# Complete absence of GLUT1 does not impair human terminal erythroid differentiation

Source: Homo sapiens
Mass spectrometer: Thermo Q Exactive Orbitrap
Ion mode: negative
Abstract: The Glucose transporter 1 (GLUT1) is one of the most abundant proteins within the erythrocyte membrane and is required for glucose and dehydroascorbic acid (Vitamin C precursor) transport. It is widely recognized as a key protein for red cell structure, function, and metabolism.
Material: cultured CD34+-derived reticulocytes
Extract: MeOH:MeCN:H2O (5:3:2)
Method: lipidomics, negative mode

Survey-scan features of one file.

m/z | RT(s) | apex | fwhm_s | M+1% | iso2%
178.972 | 82 | 7.8e3 | 2 | - | -
190.099 | 82 | 1.2e5 | 3 | 13 | -
322.177 | 82 | 9.9e3 | 2 | - | -
227.990 | 82 | 9.9e3 | 5 | - | -
862.457 | 83 | 6.3e4 | 2 | 46 | -
199.115 | 83 | 5.3e4 | 3 | - | -
174.992 | 83 | 3.7e4 | 59 | - | -
220.995 | 83 | 3.6e4 | 56 | - | -
394.976 | 83 | 2.4e4 | 2 | - | -
810.530 | 83 | 1.9e4 | 21 | 50 | -
343.140 | 83 | 1.4e4 | 2 | - | -
218.999 | 83 | 1.2e4 | 22 | - | -
209.154 | 83 | 1.2e4 | 7 | - | -
298.047 | 83 | 1.1e4 | 9 | - | -
373.045 | 83 | 9.3e3 | 4 | - | -
158.089 | 83 | 9.1e3 | 10 | - | -
229.930 | 83 | 8.6e3 | 2 | - | -
275.165 | 83 | 1.7e5 | 3 | 20 | -
295.109 | 83 | 1.3e5 | 2 | 17 | -
744.140 | 83 | 1.8e4 | 60 | - | -
257.140 | 83 | 1.0e4 | 4 | - | -
130.086 | 83 | 8.1e3 | 5 | - | -
217.087 | 83 | 1.1e5 | 3 | - | -
411.239 | 83 | 4.8e4 | 3 | - | -
311.089 | 83 | 3.1e4 | 10 | - | -
234.963 | 83 | 9.6e3 | 19 | - | -
283.111 | 84 | 3.9e4 | 2 | - | -
271.941 | 84 | 2.6e4 | 26 | - | -
226.144 | 84 | 2.2e4 | 61 | - | -
256.200 | 84 | 1.8e4 | 6 | - | -
371.244 | 84 | 1.2e4 | 4 | - | -
230.977 | 84 | 1.1e4 | 11 | - | -
177.091 | 84 | 7.3e4 | 3 | - | -
395.244 | 84 | 1.4e4 | 7 | - | -
269.176 | 84 | 1.1e4 | 6 | - | -
697.178 | 85 | 5.3e4 | 2 | - | -
497.167 | 85 | 4.4e4 | 11 | - | -
248.581 | 85 | 1.4e4 | 5 | - | -
245.140 | 85 | 9.1e3 | 2 | - | -
203.074 | 85 | 2.9e4 | 2 | - | -
216.880 | 85 | 1.8e4 | 13 | - | -
273.153 | 85 | 1.7e4 | 2 | - | -
227.022 | 85 | 1.6e4 | 2 | - | -
267.160 | 85 | 9.0e3 | 4 | - | -
306.076 | 86 | 7.0e4 | 9 | - | -
445.187 | 86 | 6.0e4 | 3 | 32 | -
846.422 | 86 | 5.1e4 | 3 | 46 | -
539.338 | 86 | 2.3e4 | 2 | - | -
177.967 | 86 | 1.9e4 | 24 | - | -
168.988 | 86 | 1.7e4 | 12 | - | -
215.128 | 86 | 1.6e4 | 25 | - | -
160.973 | 86 | 1.2e4 | 11 | - | -
139.075 | 86 | 1.1e4 | 16 | - | -
282.252 | 86 | 1.0e4 | 10 | - | -
815.178 | 86 | 9.2e3 | 2 | - | -
199.079 | 86 | 2.9e4 | 2 | - | -
237.113 | 86 | 1.2e4 | 4 | - | -
162.019 | 86 | 1.2e4 | 17 | - | -
244.155 | 86 | 1.0e4 | 5 | - | -
197.081 | 86 | 9.8e3 | 4 | - | -
265.156 | 86 | 9.6e3 | 5 | - | -
253.181 | 87 | 2.7e4 | 5 | - | -
249.186 | 87 | 2.5e4 | 4 | - | -
250.156 | 87 | 1.3e4 | 7 | - | -
377.985 | 87 | 1.3e4 | 14 | - | -
181.086 | 87 | 1.1e4 | 15 | - | -
817.157 | 87 | 1.1e4 | 3 | - | -
231.143 | 87 | 9.0e3 | 9 | - | -
471.260 | 87 | 7.4e4 | 3 | 30 | -
367.212 | 87 | 7.4e4 | 3 | 23 | -
221.154 | 87 | 5.4e4 | 8 | - | -
474.234 | 87 | 4.4e4 | 4 | - | -
310.174 | 87 | 2.5e4 | 3 | - | -
224.140 | 87 | 1.7e4 | 7 | - | -
183.004 | 87 | 1.3e4 | 22 | - | -
192.981 | 87 | 1.2e4 | 23 | - | -
369.925 | 87 | 1.2e4 | 16 | - | -
201.035 | 87 | 9.0e3 | 5 | - | -
447.134 | 87 | 3.8e4 | 11 | - | -
335.975 | 87 | 9.8e3 | 5 | - | -
187.009 | 88 | 1.8e4 | 27 | - | -
211.919 | 88 | 1.7e4 | 23 | - | -
393.963 | 88 | 1.5e4 | 21 | - | -
1175.179 | 88 | 1.4e4 | 24 | 111 | -
192.856 | 88 | 1.2e4 | 11 | - | -
201.015 | 88 | 1.2e4 | 23 | - | -
216.992 | 88 | 1.2e4 | 24 | - | -
150.055 | 88 | 1.9e4 | 61 | - | -
305.197 | 88 | 1.5e4 | 17 | - | -
205.098 | 88 | 1.4e4 | 3 | - | -
175.961 | 88 | 1.4e4 | 25 | - | -
167.090 | 88 | 1.2e4 | 15 | - | -
218.958 | 88 | 1.1e4 | 2 | - | -
202.026 | 89 | 1.7e5 | 107 | - | -
176.959 | 89 | 3.0e4 | 26 | - | -
191.983 | 90 | 1.3e5 | 91 | - | -
255.196 | 90 | 1.1e5 | 24 | - | -
241.181 | 90 | 1.0e5 | 36 | - | -
159.974 | 90 | 9.5e4 | 5 | - | -
194.905 | 90 | 8.5e4 | 5 | - | -
236.992 | 90 | 8.5e4 | 5 | - | -
157.097 | 90 | 7.4e4 | 101 | - | -
236.105 | 90 | 7.1e4 | 5 | - | -
217.109 | 90 | 5.7e4 | 5 | - | -
197.118 | 90 | 4.9e4 | 5 | - | -
171.065 | 90 | 4.8e4 | 5 | - | -
165.102 | 90 | 4.3e4 | 5 | - | -
195.102 | 90 | 3.8e4 | 6 | - | -
967.194 | 91 | 1.4e5 | 4 | - | -
248.080 | 91 | 1.3e5 | 10 | - | -
345.168 | 91 | 1.3e5 | 4 | - | -
158.938 | 91 | 1.3e5 | 123 | - | -
156.980 | 91 | 1.0e5 | 5 | - | -
159.893 | 91 | 6.4e4 | 5 | - | -
179.082 | 91 | 6.1e4 | 5 | - | -
172.097 | 91 | 6.1e4 | 6 | - | -
381.166 | 92 | 1.3e5 | 4 | - | -
161.913 | 92 | 7.9e4 | 22 | - | -
191.107 | 92 | 7.1e4 | 5 | - | -
271.191 | 92 | 4.6e4 | 6 | - | -
893.156 | 92 | 3.9e4 | 6 | - | -
149.059 | 92 | 2.9e4 | 6 | - | -
159.938 | 92 | 2.9e4 | 27 | - | -
236.977 | 93 | 1.5e5 | 91 | - | -
866.539 | 93 | 1.2e5 | 2 | - | -
152.071 | 93 | 3.3e4 | 40 | - | -
131.034 | 93 | 1.8e4 | 41 | - | -
133.039 | 93 | 1.4e4 | 32 | - | -
734.369 | 94 | 5.2e4 | 2 | - | -
439.318 | 94 | 3.7e4 | 2 | - | -
164.020 | 94 | 2.3e4 | 15 | - | -
157.061 | 94 | 1.6e4 | 50 | - | -
202.098 | 94 | 1.5e4 | 8 | - | -
231.124 | 94 | 1.3e4 | 5 | - | -
166.974 | 94 | 1.1e4 | 5 | - | -
251.128 | 94 | 9.9e3 | 4 | - | -
267.114 | 94 | 1.0e5 | 3 | 14 | -
325.119 | 94 | 5.1e4 | 4 | - | -
380.280 | 94 | 3.2e4 | 2 | - | -
162.892 | 94 | 2.3e4 | 16 | - | -
177.967 | 94 | 2.2e4 | 42 | - | -
187.009 | 94 | 1.9e4 | 39 | - | -
447.134 | 94 | 1.8e4 | 14 | - | -
317.179 | 94 | 1.6e4 | 2 | - | -
192.981 | 94 | 1.4e4 | 38 | - | -
479.255 | 94 | 1.3e4 | 2 | - | -
205.098 | 94 | 1.3e4 | 8 | - | -
169.122 | 94 | 2.5e4 | 24 | - | -
182.009 | 94 | 2.1e4 | 50 | - | -
299.223 | 95 | 2.3e4 | 5 | - | -
257.151 | 95 | 1.7e4 | 18 | - | -
150.001 | 95 | 1.6e4 | 42 | - | -
422.267 | 95 | 1.5e4 | 6 | - | -
267.171 | 95 | 1.4e4 | 23 | - | -
1175.178 | 95 | 1.2e4 | 18 | - | -
237.124 | 95 | 1.1e4 | 2 | - | -
198.088 | 95 | 1.1e4 | 6 | - | -
243.124 | 95 | 1.1e4 | 7 | - | -
158.126 | 95 | 4.3e4 | 103 | - | -
793.380 | 95 | 2.5e4 | 4 | - | -
253.155 | 95 | 1.4e4 | 2 | - | -
169.061 | 95 | 1.3e4 | 8 | - | -
327.218 | 95 | 1.2e4 | 6 | - | -
167.090 | 95 | 1.2e4 | 3 | - | -
1178.175 | 95 | 1.1e4 | 4 | - | -
242.184 | 95 | 1.1e4 | 5 | - | -
238.969 | 96 | 7.8e4 | 113 | - | -
253.142 | 96 | 4.3e4 | 2 | - | -
168.002 | 96 | 2.6e4 | 62 | - | -
426.022 | 96 | 2.3e4 | 16 | - | -
219.007 | 96 | 2.2e4 | 50 | - | -
373.045 | 96 | 2.0e4 | 4 | - | -
208.109 | 96 | 1.9e4 | 28 | - | -
183.077 | 96 | 1.7e4 | 9 | - | -
376.987 | 96 | 1.7e4 | 7 | - | -
220.109 | 96 | 1.4e4 | 11 | - | -
299.044 | 96 | 1.3e4 | 5 | - | -
200.129 | 96 | 1.2e4 | 5 | - | -
174.066 | 96 | 1.2e4 | 4 | - | -
201.035 | 96 | 8.9e3 | 4 | - | -
137.071 | 96 | 7.0e4 | 119 | - | -
320.223 | 96 | 6.1e4 | 2 | - | -
220.995 | 96 | 4.1e4 | 49 | - | -
207.138 | 96 | 3.2e4 | 9 | - | -
211.919 | 96 | 1.7e4 | 36 | - | -
213.113 | 96 | 1.7e4 | 9 | - | -
273.135 | 96 | 1.6e4 | 4 | - | -
162.066 | 96 | 1.5e4 | 8 | - | -
205.109 | 96 | 1.4e4 | 9 | - | -
223.108 | 96 | 1.2e4 | 8 | - | -
168.077 | 96 | 1.2e4 | 4 | - | -
227.990 | 96 | 1.2e4 | 2 | - | -
335.975 | 96 | 1.1e4 | 3 | - | -
146.862 | 96 | 1.0e4 | 4 | - | -
317.977 | 97 | 3.1e4 | 67 | - | -
192.114 | 97 | 2.1e4 | 36 | - | -
135.055 | 97 | 2.0e4 | 47 | - | -
229.180 | 97 | 1.7e4 | 14 | - | -
177.102 | 97 | 1.7e4 | 35 | - | -
191.082 | 97 | 1.4e4 | 8 | - | -
